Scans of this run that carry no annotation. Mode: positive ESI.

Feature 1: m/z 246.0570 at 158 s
++++ above 50% of base peak: 205.0071 | +++ 20-50%: 232.1020 | ++ 5-20%: 108.0453 136.0768 161.0143 177.0135 184.0715 189.0036 190.0956 201.0729 202.0861 204.0629 204.0846 204.1054 206.0108 207.0241 208.0082 217.0686 218.0804 223.0168 228.0986 230.0784 230.1032 231.0918 232.0866 | + below 5%: 188.0697 218.1207 221.1593

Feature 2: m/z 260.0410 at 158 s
++++ above 50% of base peak: 150.0545 | +++ 20-50%: 122.0588 242.0804 244.0950 245.0967 246.1115 | ++ 5-20%: 133.0038 152.1043 200.1048 202.0834 204.0605 204.1026 214.0861 214.1150 216.0979 217.1023 218.0754 218.1193 218.1541 219.0254 225.0758 232.0971 242.1039 242.1214 243.1174 245.0567 245.1278 247.1119

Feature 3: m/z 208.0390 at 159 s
++++ above 50% of base peak: 178.0875 190.0454 190.0867 192.1136 208.0408 | +++ 20-50%: 150.0935 162.0936 164.0746 180.1023 192.0948 193.0981 | ++ 5-20%: 147.0924 148.0387 148.0701 149.0723 164.0647 164.1040 165.0635 166.0858 167.0309 171.0238 176.0738 182.0578 183.0887 184.0736 189.1099 191.1173 193.0746

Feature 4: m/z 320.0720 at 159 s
++++ above 50% of base peak: 301.1249 302.1041 | +++ 20-50%: 200.9895 260.0855 274.1048 276.1239 302.0622 303.1001 304.1068 304.1286 | ++ 5-20%: 152.0727 162.0554 174.0509 191.0448 200.0726 216.1021 218.0717 228.1042 246.0828 246.1103 270.0759 277.0872 290.1022 302.1419 303.1392 305.0604 305.1198 306.0998

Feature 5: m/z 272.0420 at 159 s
++++ above 50% of base peak: 233.0010 | +++ 20-50%: 215.0533 230.0818 245.0398 256.0988 | ++ 5-20%: 146.0625 160.0782 161.0206 189.0133 190.0135 215.0946 216.0217 225.0884 228.1033 229.1180 230.0692 230.1162 231.0254 232.0999 233.0357 238.0817 243.0772 244.0975 254.0808 255.1119 256.0548 258.0734 258.1046

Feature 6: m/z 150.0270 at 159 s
++++ above 50% of base peak: 122.0597 | +++ 20-50%: 134.0593 135.0638 | ++ 5-20%: 94.0657 106.0640 108.0421 121.0514 132.0433 133.0746 136.0381

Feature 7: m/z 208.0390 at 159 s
++++ above 50% of base peak: 169.0086 | +++ 20-50%: 178.0843 190.0843 | ++ 5-20%: 123.0260 133.0667 135.0555 147.0923 148.0783 149.0434 149.0695 149.0794 150.0882 151.0839 161.0575 162.0885 163.0378 164.0668 166.0876 167.0251 170.0111 174.0935 179.0865 180.0607 189.0243 190.0516 192.0582 192.1019 192.1154

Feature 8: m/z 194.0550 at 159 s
++++ above 50% of base peak: 133.0749 177.1015 179.0793 | +++ 20-50%: 111.0542 135.0931 148.0735 149.1055 152.0897 176.0732 176.1042 178.0895 | ++ 5-20%: 108.0437 122.0598 123.0940 132.0465 134.0620 147.0927 149.1142 150.0571 150.0917 151.0886 152.0676 152.0782 155.0320 159.0906 166.0862 168.0674 181.0188

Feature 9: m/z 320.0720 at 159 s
++++ above 50% of base peak: 302.1015 | +++ 20-50%: 302.1325 303.1068 304.1183 304.1476 | ++ 5-20%: 152.0724 153.0564 176.0700 192.1044 198.1318 202.0831 205.1015 215.0382 215.0705 246.1087 258.0716 260.0939 260.1165 260.1263 264.1851 276.1193 278.1245 281.0312 290.1044 303.0486 303.1439 305.0573 320.0698

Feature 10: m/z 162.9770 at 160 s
++++ above 50% of base peak: 117.0335 135.0437 145.0272 | +++ 20-50%: 89.0392 | ++ 5-20%: 90.0398 107.0491 118.0350 122.0574 134.0605 136.0418 136.0753 146.0326 146.0615 | + below 5%: 79.0540 102.0006 108.0877 116.0459 122.0925 124.0412 136.0518 137.0762 139.1178 146.0194 147.0700 148.0749 149.0839 160.0789 161.0761

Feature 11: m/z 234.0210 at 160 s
++++ above 50% of base peak: 153.0133 190.0846 197.0017 216.0651 | +++ 20-50%: 109.0514 188.0685 206.1188 | ++ 5-20%: 108.0457 127.0757 146.0591 160.0751 161.0730 162.0557 169.0087 178.0847 188.1095 191.0867 198.0542 206.0784 216.1016 217.0672 217.1035 218.0807 218.1150 220.0955 | + below 5%: 133.0481 174.0904 176.0741

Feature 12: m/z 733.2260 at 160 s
++++ above 50% of base peak: 273.0336 315.0430 333.0544 343.0369 361.0492 379.0601 | +++ 20-50%: 163.0369 205.0084 281.0601 291.0435 309.0485 325.0390 327.0625 343.0519 349.0268 367.0392 | ++ 5-20%: 297.0346 299.0465 313.0304 325.0214 334.0564 344.0417 362.0532 380.0615 489.0957 495.0864 523.0770 541.0925

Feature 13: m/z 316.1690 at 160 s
++++ above 50% of base peak: 216.1223 | +++ 20-50%: 159.0643 | ++ 5-20%: 115.0390 176.0922 217.1260 275.0380 277.0322 298.1054 300.1229 | + below 5%: 99.0430 136.0715 160.0743 177.0089 177.0922 199.0759 249.0679 257.0549 260.0909 268.1192 272.1334 274.1040 276.0399 277.0711 278.0326 297.0352 299.1100 301.0656 302.1024

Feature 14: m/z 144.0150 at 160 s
++++ above 50% of base peak: 102.0133 118.0662 128.0516 | +++ 20-50%: 117.0667 118.0580 132.0684 | ++ 5-20%: 91.0550 116.0600 117.0535 119.0754 120.0792 131.0730 142.0591

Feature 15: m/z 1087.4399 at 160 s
++++ above 50% of base peak: 333.0541 361.0478 379.0611 | +++ 20-50%: 315.0427 343.0344 495.0992 | ++ 5-20%: 163.0383 251.0200 273.0324 325.0307 334.0601 337.0419 349.0211 355.0605 362.0521 367.0457 380.0726 397.0672 489.0970 507.1018 513.0955 523.0817 535.0928 541.0864 553.1060 559.0973 609.0682 715.1220

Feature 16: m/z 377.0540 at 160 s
++++ above 50% of base peak: 317.0477 331.0627 360.0136 | +++ 20-50%: 196.9984 315.0382 331.0329 332.0276 358.9483 361.0149 362.0573 362.1162 | ++ 5-20%: 164.9855 171.9359 225.9587 273.0343 273.0613 297.9938 316.0428 332.0724 333.0701 335.9954 337.0607 358.0094 359.0726 360.1104 361.0435 361.1359 363.0565

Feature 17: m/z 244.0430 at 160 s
++++ above 50% of base peak: 164.9863 205.0077 | +++ 20-50%: 200.0692 202.0837 216.0982 227.0947 228.0695 228.1007 229.0715 | ++ 5-20%: 108.0412 136.0780 161.0114 163.0357 177.0133 178.0192 185.0804 186.0969 188.0680 204.0626 207.0122 207.0262 217.0937 226.0909 227.0836 228.0556 229.1021 230.0710 230.0835

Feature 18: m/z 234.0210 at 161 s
++++ above 50% of base peak: 197.0030 | +++ 20-50%: 108.0436 153.0126 | ++ 5-20%: 151.0511 169.0081 178.0854 190.0804 206.1159 216.0648 217.0685 218.0814 | + below 5%: 129.0673 174.0973 176.0712 188.0642 188.1043 190.0935 193.0442 195.0213 197.0713 205.0490 206.0941 215.0104 216.0983 216.1113 218.1204 220.0547 234.0198

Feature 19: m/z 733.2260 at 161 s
++++ above 50% of base peak: 273.0405 315.0472 361.0468 374.1470 379.0593 523.0846 | +++ 20-50%: 163.0367 247.0137 265.0310 271.0691 281.0641 288.0538 290.2398 292.0497 309.0500 333.0464 339.0978 343.0447 355.0700 362.0591 367.0298 380.0617 421.0641 424.9358 483.0263 497.5874 517.0191 530.0845

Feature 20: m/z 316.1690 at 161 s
++++ above 50% of base peak: 216.1225 | +++ 20-50%: 159.0647 176.0931 277.0277 | ++ 5-20%: 102.0902 115.0388 217.1255 234.9915 260.0936 275.0417 276.0127 284.0965 298.1096 300.0851 300.1227 302.1021 316.1644 | + below 5%: 99.0452 204.9992 256.0959 260.1462 270.1168 274.1068 278.0300 299.0547 299.0872 301.0803 301.1197

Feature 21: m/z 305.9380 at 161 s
++++ above 50% of base peak: 180.9587 205.0090 248.9948 291.0671 | +++ 20-50%: 195.9815 198.9723 204.0935 220.0265 267.0061 273.0419 278.1052 288.0939 288.1236 289.0779 291.0464 | ++ 5-20%: 179.9556 246.0773 251.0353 265.0109 267.1752 273.0312 274.1025 278.1235 287.0618 287.1031 290.0995 290.1180 291.0977

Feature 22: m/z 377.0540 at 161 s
++++ above 50% of base peak: 216.0836 317.0475 360.0152 361.1260 | +++ 20-50%: 173.0367 177.0328 227.0860 286.0947 293.0121 315.0524 331.0345 331.0654 332.1366 336.1467 338.0484 358.1293 359.0571 360.1048 360.1422 361.0208 362.0673 362.1302 | ++ 5-20%: 244.0894 257.0372 271.0484 333.0694 339.0522 361.1464

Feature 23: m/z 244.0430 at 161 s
++++ above 50% of base peak: 136.0780 207.0229 | +++ 20-50%: 163.0329 164.9873 165.1030 188.0694 200.0703 202.0844 203.0267 205.0101 206.0152 227.0829 228.1060 | ++ 5-20%: 108.0466 172.0766 174.0953 179.0320 184.0760 200.1078 207.1133 215.0780 216.0613 216.1039 218.1139 226.0830 228.0612 228.0886 230.1180

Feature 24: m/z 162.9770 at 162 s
++++ above 50% of base peak: 117.0335 121.0781 134.0620 135.0911 136.0755 145.0776 147.0644 | +++ 20-50%: 89.0402 117.0638 122.0614 133.0509 133.0759 135.0413 136.0418 136.0961 145.0284 146.0645 149.0412 | ++ 5-20%: 81.9523 91.0421 108.0465 135.0639 146.0782 148.0674 148.0779 149.0619 150.0355 161.0757

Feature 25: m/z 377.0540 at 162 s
++++ above 50% of base peak: 155.0291 215.0509 315.0395 317.0507 319.0871 323.0338 331.0296 331.0773 337.0540 338.0230 340.0016 358.0739 362.1569 | +++ 20-50%: 173.0399 216.0834 268.0802 273.1249 286.0921 319.0440 331.0582 332.0157 332.0837 341.0173 360.0200 360.0757 361.1028 361.1409 362.1199

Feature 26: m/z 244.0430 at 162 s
++++ above 50% of base peak: 136.0767 205.0097 229.0951 | +++ 20-50%: 108.0425 175.0632 188.1072 189.0797 190.0862 200.0703 205.0185 205.0523 206.0134 207.0148 207.0278 225.0312 227.0804 228.0994 230.0743 231.0890 | ++ 5-20%: 162.0796 163.0340 198.0939 199.0859 200.0485 202.0891 205.0388 216.0589 226.0889

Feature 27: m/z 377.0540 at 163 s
++++ above 50% of base peak: 215.0635 291.0886 300.1570 307.2420 315.0420 335.0190 335.0676 343.1194 358.1419 359.0774 360.1133 | +++ 20-50%: 159.0810 186.0550 205.0009 258.1049 264.0507 286.0908 291.0653 321.0062 332.0609 335.1532 337.0579 339.0162 341.0787 359.0289 361.0953 362.0447 363.1151

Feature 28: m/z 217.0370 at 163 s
++++ above 50% of base peak: 172.0739 174.0537 175.0598 200.0696 202.0826 | +++ 20-50%: 146.0595 174.0887 176.0742 189.1010 199.0888

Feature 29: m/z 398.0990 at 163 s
++++ above 50% of base peak: 176.0685 229.0226 255.0203 312.1008 317.0122 329.0795 336.1142 341.0743 353.1252 359.0694 360.0643 380.1156 380.1403 380.3707 381.1104 383.1180 | +++ 20-50%: 108.0517 152.0728 188.0668 207.0833 276.1259 280.0508 296.0918 308.1198 352.9195 368.0604 380.0925 384.1153

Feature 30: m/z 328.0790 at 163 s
++++ above 50% of base peak: 108.0434 310.1074 312.0883 314.1035 328.0826 | +++ 20-50%: 136.0362 178.0478 216.0793 244.0965 246.9657 248.9928 254.0841 268.1022 269.0978 270.0750 272.0901 282.1147 286.1029 291.0349 292.0556 309.0483 309.1009 311.1039 312.1095 312.1289 | ++ 5-20%: 271.0747 289.0096 304.1087

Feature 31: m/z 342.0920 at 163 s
++++ above 50% of base peak: 305.0686 328.1152 342.0935 | +++ 20-50%: 209.9399 284.0931 303.0342 323.0545 324.0851 324.1210 326.0923 326.1071 327.1306 | ++ 5-20%: 133.1054 171.0224 226.0869 248.0936 255.0783 282.1057 296.1383 298.1117 300.1055 300.1599 301.0369 301.0635 303.9915 305.0305 326.1376 327.1768

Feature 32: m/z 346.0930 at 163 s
++++ above 50% of base peak: 305.9779 | +++ 20-50%: 286.1093 301.1214 304.9951 306.0067 306.9836 328.1177 329.0691 330.1003 330.1388 331.1193 346.0945 | ++ 5-20%: 130.0674 169.0037 212.1051 265.0267 270.0596 270.1058 282.0707 300.0810 302.1166 305.0637 306.1238 308.0010 310.1068 314.0967 328.1553 330.1949

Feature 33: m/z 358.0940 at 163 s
++++ above 50% of base peak: 297.0930 316.1476 319.0370 320.0410 340.1176 341.0901 342.0912 342.1298 342.1476 344.1086 | +++ 20-50%: 168.0587 176.0748 227.9206 256.1165 257.1141 276.0399 287.0740 296.1567 298.0945 298.1110 300.0888 317.0232 317.0673 326.1187 339.0734 340.1639 341.1178 341.1417

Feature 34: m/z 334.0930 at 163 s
++++ above 50% of base peak: 295.0410 315.1313 316.1272 318.1384 | +++ 20-50%: 135.0711 191.0814 230.0886 248.0838 250.0935 256.0995 259.1020 262.0299 275.1449 289.0801 290.1425 292.0273 293.0370 299.0952 316.1113 316.1534 317.0647 317.1511 318.0641 318.0790 318.0964 319.0773 319.1346 320.0871

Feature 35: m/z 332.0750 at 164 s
++++ above 50% of base peak: 314.0979 314.1383 316.1168 | +++ 20-50%: 136.0756 164.0718 202.0917 204.0647 244.0983 245.0307 248.9977 256.0960 272.0856 286.1432 290.0953 291.0414 295.0498 313.1186 315.1166 316.0732 316.0947 316.1449 317.0326 317.1064 318.1305 332.0732 | ++ 5-20%: 274.1421 292.1339 315.0974

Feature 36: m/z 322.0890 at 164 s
++++ above 50% of base peak: 215.0716 280.0931 283.0535 304.1186 322.0849 | +++ 20-50%: 104.0683 163.0410 199.0979 218.1271 220.0966 234.0450 237.0014 240.0355 242.9736 261.0902 262.1389 278.1289 282.1209 290.1068 293.1017 298.1548 303.0954 304.0764 305.0561 306.1060 306.1427 307.0039 307.0663

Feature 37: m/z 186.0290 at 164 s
++++ above 50% of base peak: 141.0692 146.0619 156.0767 157.0877 158.0601 160.0765 162.0911 168.0804 170.0574 | +++ 20-50%: 91.0575 132.0644 143.0704 146.0804 158.0906 158.1020 159.0710 159.0891 161.0578 167.0798 171.0729 172.0750

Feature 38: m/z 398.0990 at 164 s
++++ above 50% of base peak: 267.0661 280.9185 317.0246 335.1017 339.0480 352.1118 379.1119 380.1207 381.1122 384.1186 | +++ 20-50%: 202.0778 209.0385 232.9965 241.0703 265.0841 289.1070 313.0268 316.1003 331.1010 353.1262 354.1119 355.9341 356.1344 381.0505 382.1217 382.1697 383.1281 384.1713

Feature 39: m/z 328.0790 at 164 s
++++ above 50% of base peak: 310.1129 312.1221 | +++ 20-50%: 175.0574 217.0968 218.0853 256.0800 257.0749 258.1028 268.0583 269.1048 283.0902 284.0822 284.1187 285.1260 286.1086 287.0018 288.0846 289.0278 289.0692 292.0994 309.1430 311.1151 312.0794 312.0969 313.0854 313.1199 314.1031 314.1378

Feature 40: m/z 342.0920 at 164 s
++++ above 50% of base peak: 87.0401 172.0789 181.0958 233.0887 262.9998 268.0668 281.0789 295.0425 298.1082 299.1283 301.0254 301.0651 323.0944 324.1085 324.1325 325.1096 326.0923 326.1122 328.0882 | +++ 20-50%: 222.8573 230.0115 265.0316 268.1016 281.0569 300.1246 303.0413 326.1375 327.1034

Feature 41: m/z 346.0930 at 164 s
++++ above 50% of base peak: 230.0964 305.9825 | +++ 20-50%: 86.0576 246.0741 269.0753 273.1306 301.1501 302.0869 306.0147 306.9759 306.9917 318.1295 320.1528 321.1404 321.1552 328.1211 329.1260 330.1019 330.1245 330.1433 331.0636 331.1305 331.2065 332.1194 | ++ 5-20%: 111.0595 192.0667 306.0592 328.1060

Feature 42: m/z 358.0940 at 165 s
++++ above 50% of base peak: 340.1201 342.1220 | +++ 20-50%: 109.0401 191.9590 278.0631 281.1021 297.1069 298.1053 300.1258 306.9777 315.1184 315.1441 316.1197 318.0178 319.0434 326.1117 329.1150 331.1706 332.1437 339.1403 340.0852 341.0974 342.0984 342.1546 343.0354 343.0840 343.2326 344.1159

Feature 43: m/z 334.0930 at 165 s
++++ above 50% of base peak: 246.1053 316.1178 318.1343 334.0907 | +++ 20-50%: 169.0034 244.0941 250.9874 260.0898 271.1049 273.1237 274.1101 276.0997 287.1398 288.1313 289.0248 292.1227 295.0362 316.1587 317.1091 317.1528 318.1160 319.0908 | ++ 5-20%: 202.0890 256.0998 286.1151 293.0309 300.0465 303.1352

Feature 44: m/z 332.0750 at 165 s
++++ above 50% of base peak: 152.0785 314.1027 316.1128 | +++ 20-50%: 150.0613 163.0377 198.0827 201.0547 231.0889 240.0933 264.0474 272.0863 272.1161 274.1095 286.1136 288.1207 293.0198 293.0560 295.0620 303.1318 306.1335 313.1215 314.1209 314.1434 315.1368 316.1397 317.0595 317.1220 318.1212

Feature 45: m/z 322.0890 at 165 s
++++ above 50% of base peak: 163.0385 204.0983 279.0909 304.1131 304.1354 306.0652 306.1320 | +++ 20-50%: 130.0653 181.0977 202.0941 237.0350 260.0939 264.0917 266.9987 275.0108 276.1052 277.1045 280.0145 281.0285 281.0509 282.0996 285.0904 297.0659 303.1175 305.0463 305.1404 307.0408 308.0928

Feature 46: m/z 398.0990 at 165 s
++++ above 50% of base peak: 270.0758 304.0968 380.1066 380.1446 381.0758 382.1276 382.1606 383.0867 384.1045 384.1440 | +++ 20-50%: 145.0557 202.1007 235.0888 268.0941 289.0821 290.0027 317.0216 334.0975 336.1255 350.1361 351.0695 352.1100 356.1136 360.0516 364.1091 371.1789 379.0987 383.1279

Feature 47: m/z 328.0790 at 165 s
++++ above 50% of base peak: 176.0719 281.0446 284.1327 295.0610 310.0804 310.1143 312.0900 312.1259 328.0758 | +++ 20-50%: 145.0287 170.0917 202.0824 223.0535 226.0768 237.0490 237.0612 283.1163 290.0224 298.1076 300.1057 309.0716 309.1191 311.1030 311.1442 313.0618 313.1186 314.0838 314.1397

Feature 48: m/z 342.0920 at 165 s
++++ above 50% of base peak: 342.0965 | +++ 20-50%: 324.0970 | ++ 5-20%: 144.1042 148.0424 157.9731 166.0861 191.0742 230.0854 234.0741 282.0487 283.0579 284.0988 298.1035 299.1452 301.0753 302.0229 302.1344 302.1554 324.0523 324.1223 325.1065 325.1260 325.1557 326.0926 326.1093 326.1437 327.1319 328.1087

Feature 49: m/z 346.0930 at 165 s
++++ above 50% of base peak: 330.1343 | +++ 20-50%: 300.0917 314.0956 328.0795 328.1097 330.0956 346.0944 | ++ 5-20%: 205.1067 263.9950 264.9997 270.1164 286.1109 288.1022 301.1183 303.1085 305.0233 305.9722 306.0130 306.9877 313.1246 327.0941 328.1295 329.1122 329.1351 331.0933 331.1221 331.1432 332.1296

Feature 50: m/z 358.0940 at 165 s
++++ above 50% of base peak: 254.0594 315.1046 340.1191 341.1523 342.1011 342.1412 344.1528 | +++ 20-50%: 81.0374 150.0921 175.0702 227.1106 241.1040 249.1065 277.1104 279.0007 279.0593 282.1180 312.1307 319.0036 319.0807 323.0895 324.1179 326.1071 340.1703 341.1004 341.1239 343.0512 344.1138

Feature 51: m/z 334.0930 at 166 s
++++ above 50% of base peak: 316.1217 317.1493 318.0955 334.0932 | +++ 20-50%: 108.0366 165.0840 173.0748 230.8777 246.1119 246.9664 251.9910 256.0895 273.1311 274.0995 281.0949 288.0968 289.0881 291.1297 293.1394 298.1195 302.0992 304.0779 315.1123 315.1371 316.0795 317.1062 319.1123 320.1144

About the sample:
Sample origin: Lecanicillium psalliotae
MS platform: Xevo TQ MS
Study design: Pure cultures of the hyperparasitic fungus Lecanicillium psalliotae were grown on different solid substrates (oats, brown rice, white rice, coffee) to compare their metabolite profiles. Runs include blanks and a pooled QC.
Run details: medium: coffee; strain: H35
Project: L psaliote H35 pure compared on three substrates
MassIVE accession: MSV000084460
